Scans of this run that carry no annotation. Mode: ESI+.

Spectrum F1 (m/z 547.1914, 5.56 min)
m/z: 105.037; 133.084; 146.090; 149.063; 151.078; 181.125; 189.086; 205.119; 227.199; 233.080; 234.076; 337.103; 338.107; 339.068; 339.118; 355.224; 389.151; 411.274; 513.186; 533.155; 544.331; 545.398
I(rel): 29; 22; 31; 22; 23; 24; 28; 24; 34; 232; 39; 1000; 172; 22; 56; 23; 25; 26; 31; 22; 32; 51

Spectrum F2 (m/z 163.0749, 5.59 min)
m/z: 105.031; 127.862; 163.073
I(rel): 506; 45; 1000

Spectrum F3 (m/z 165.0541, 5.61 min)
m/z: 121.026; 165.053
I(rel): 61; 1000

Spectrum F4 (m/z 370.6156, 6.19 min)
m/z: 92.064; 105.033; 107.067; 135.082; 145.063; 163.075; 164.073; 207.174; 212.988; 235.002; 241.053; 241.070; 253.005; 277.041; 277.221; 294.046; 295.038; 313.063; 317.018; 330.191; 333.268; 352.205
I(rel): 144; 759; 154; 130; 106; 1000; 92; 86; 138; 130; 124; 94; 144; 82; 154; 108; 102; 92; 102; 96; 106; 118

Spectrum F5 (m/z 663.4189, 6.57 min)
m/z: 111.072; 159.122; 163.070; 171.135; 197.109; 205.102; 229.141; 255.231; 261.108; 277.173; 287.932; 291.231; 337.106; 348.090; 365.076; 365.134; 366.141; 387.179; 421.200; 464.205; 661.354; 663.419
I(rel): 54; 51; 141; 83; 60; 60; 57; 54; 100; 52; 53; 74; 100; 58; 84; 555; 81; 56; 53; 50; 54; 1000

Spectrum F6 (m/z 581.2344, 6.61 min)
m/z: 163.075; 170.987; 177.164; 241.223; 261.087; 262.110; 289.145; 338.101; 350.165; 361.088; 361.123; 362.105; 362.135; 366.124; 368.203; 407.182; 459.194; 567.399; 578.828; 579.311; 579.351; 581.236
I(rel): 141; 40; 39; 76; 67; 47; 50; 50; 43; 58; 139; 39; 72; 40; 41; 44; 52; 41; 49; 84; 62; 1000

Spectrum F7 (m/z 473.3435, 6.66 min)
m/z: 96.057; 117.100; 137.108; 175.138; 185.004; 211.060; 221.049; 227.196; 233.086; 250.021; 251.184; 262.087; 277.112; 327.197; 339.272; 343.217; 345.957; 359.288; 407.208; 411.050; 471.176; 471.233
I(rel): 456; 728; 649; 456; 491; 710; 552; 552; 447; 412; 552; 518; 491; 447; 588; 430; 421; 447; 614; 430; 421; 1000

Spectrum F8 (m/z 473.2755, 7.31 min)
m/z: 113.021; 135.113; 163.145; 169.089; 185.010; 203.019; 227.206; 231.015; 249.043; 287.075; 315.084; 315.141; 316.146; 343.052; 343.138; 371.213; 372.210; 397.182; 411.334; 471.289; 471.336; 473.280
I(rel): 756; 214; 206; 344; 489; 585; 214; 730; 193; 773; 188; 903; 211; 252; 1000; 769; 247; 198; 326; 489; 616; 267

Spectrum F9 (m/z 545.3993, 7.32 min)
m/z: 121.083; 134.077; 177.109; 180.977; 195.134; 221.131; 233.004; 233.040; 233.080; 283.228; 283.261; 284.267; 307.254; 308.248; 308.272; 335.185; 337.080; 337.107; 431.218; 543.360; 543.415; 545.402
I(rel): 30; 20; 26; 21; 24; 26; 20; 20; 43; 23; 152; 34; 165; 31; 21; 27; 41; 53; 28; 50; 32; 1000

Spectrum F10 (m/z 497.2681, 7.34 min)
m/z: 117.091; 228.190; 235.165; 261.115; 269.128; 275.199; 311.265; 367.084; 367.132; 385.142; 393.032; 396.250; 401.221; 441.077; 441.205; 442.210; 479.331; 479.391; 495.211; 495.265; 495.357; 497.272
I(rel): 25; 19; 21; 65; 26; 20; 29; 25; 24; 119; 29; 21; 24; 31; 117; 27; 49; 33; 27; 66; 48; 1000

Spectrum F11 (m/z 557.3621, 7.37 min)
m/z: 95.090; 97.103; 117.089; 122.106; 171.120; 199.119; 199.160; 219.123; 227.212; 233.074; 247.125; 251.235; 255.219; 261.110; 303.108; 313.272; 315.103; 369.083; 441.241; 554.364; 555.300; 555.375
I(rel): 586; 421; 556; 586; 549; 436; 646; 436; 406; 541; 421; 428; 1000; 496; 564; 503; 684; 503; 421; 466; 466; 541

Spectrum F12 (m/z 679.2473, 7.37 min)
m/z: 89.065; 117.021; 171.136; 199.137; 227.206; 235.186; 241.151; 309.274; 326.191; 337.026; 337.103; 338.036; 338.108; 364.952; 365.129; 365.273; 366.088; 366.141; 510.383; 676.397; 676.430; 677.427
I(rel): 36; 39; 104; 30; 42; 39; 39; 42; 87; 32; 404; 34; 127; 34; 1000; 35; 58; 222; 35; 43; 61; 31

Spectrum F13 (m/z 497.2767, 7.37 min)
m/z: 85.037; 133.044; 171.121; 184.088; 199.170; 213.164; 239.208; 240.975; 260.079; 261.092; 283.275; 339.273; 365.190; 371.151; 401.266; 441.194; 462.338; 467.236; 495.229; 495.262; 495.328; 497.270
I(rel): 180; 262; 225; 180; 275; 229; 229; 217; 205; 184; 647; 176; 209; 225; 225; 201; 197; 197; 820; 1000; 422; 451

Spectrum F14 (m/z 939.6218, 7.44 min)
m/z: 149.058; 251.041; 311.153; 315.098; 365.143; 425.178; 427.182; 481.273; 499.193; 527.240; 601.167; 601.314; 602.316; 703.514; 851.539; 851.583; 852.572; 852.626; 936.553; 937.491; 937.684; 939.626
I(rel): 128; 135; 122; 233; 113; 117; 113; 177; 122; 130; 137; 1000; 363; 139; 195; 220; 152; 141; 128; 192; 133; 855

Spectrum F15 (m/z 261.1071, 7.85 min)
m/z: 165.154; 261.106
I(rel): 60; 1000

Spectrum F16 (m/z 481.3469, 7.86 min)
m/z: 98.988; 104.849; 169.964; 187.106; 191.089; 209.078; 209.123; 239.097; 285.265; 290.278; 351.162; 352.341; 380.393; 401.085; 409.935; 413.765; 423.236; 462.387; 463.372; 479.327; 479.366; 481.350
I(rel): 87; 21; 49; 47; 42; 93; 63; 41; 47; 50; 61; 48; 72; 47; 39; 21; 36; 38; 69; 35; 32; 1000

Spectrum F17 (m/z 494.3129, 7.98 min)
m/z: 85.106; 91.058; 114.090; 133.088; 141.089; 143.102; 155.066; 155.104; 171.141; 172.131; 198.997; 201.125; 227.198; 228.214; 254.993; 255.243; 256.218; 311.259; 311.300; 476.413; 479.363; 491.342
I(rel): 312; 319; 942; 688; 283; 464; 283; 312; 1000; 362; 442; 297; 602; 638; 283; 304; 341; 558; 427; 435; 435; 304

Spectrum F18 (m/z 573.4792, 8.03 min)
m/z: 191.039; 209.053; 237.056; 255.067; 256.074; 257.061; 257.082; 283.146; 311.153; 313.150; 338.164; 339.219; 367.205; 385.243; 395.242; 395.288; 423.295; 444.309; 497.366; 555.496; 570.516; 571.507
I(rel): 797; 1000; 364; 998; 213; 301; 682; 233; 424; 261; 163; 286; 586; 211; 165; 298; 226; 173; 374; 180; 401; 935

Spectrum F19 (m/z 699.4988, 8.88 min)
m/z: 98.986; 159.118; 184.076; 192.180; 199.162; 217.153; 219.084; 226.210; 235.151; 258.108; 263.140; 311.314; 331.196; 371.213; 371.234; 387.235; 415.342; 430.294; 471.308; 499.308; 679.599; 699.498
I(rel): 58; 46; 87; 78; 91; 57; 48; 72; 50; 51; 80; 50; 48; 53; 55; 48; 61; 70; 56; 47; 53; 1000

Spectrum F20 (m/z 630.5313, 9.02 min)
m/z: 115.109; 117.090; 173.155; 176.138; 198.155; 198.184; 226.217; 227.215; 233.174; 238.166; 243.170; 254.246; 255.242; 256.227; 282.280; 283.254; 283.274; 323.290; 369.261; 420.332; 448.369; 630.533
I(rel): 69; 75; 109; 43; 31; 64; 1000; 258; 38; 31; 35; 779; 199; 63; 92; 29; 42; 93; 33; 68; 50; 659

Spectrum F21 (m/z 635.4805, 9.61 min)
m/z: 95.090; 171.132; 187.115; 200.172; 227.203; 229.208; 237.166; 255.229; 256.238; 283.251; 295.183; 295.243; 311.179; 311.278; 312.308; 325.131; 325.197; 353.230; 387.309; 593.424; 633.412; 635.478
I(rel): 35; 44; 31; 30; 31; 29; 28; 78; 60; 35; 58; 30; 35; 29; 37; 38; 51; 99; 29; 29; 35; 1000

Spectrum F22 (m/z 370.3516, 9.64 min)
m/z: 101.058; 107.087; 108.089; 123.112; 125.137; 126.055; 135.098; 149.058; 159.182; 165.155; 173.013; 175.143; 194.189; 215.165; 217.187; 225.284; 233.090; 235.233; 243.183; 266.248; 303.741; 354.066
I(rel): 736; 1000; 695; 806; 1000; 972; 472; 250; 250; 667; 764; 306; 472; 486; 833; 250; 667; 444; 653; 250; 500; 542

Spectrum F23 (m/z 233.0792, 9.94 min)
m/z: 149.409; 188.100
I(rel): 1000; 778

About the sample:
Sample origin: Homo sapiens
Mass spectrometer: maXis
Extract: 80% methanol
Material: skin swab
Method: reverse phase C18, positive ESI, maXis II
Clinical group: deceased
Treatment: decomposition of donor body outdoors
Data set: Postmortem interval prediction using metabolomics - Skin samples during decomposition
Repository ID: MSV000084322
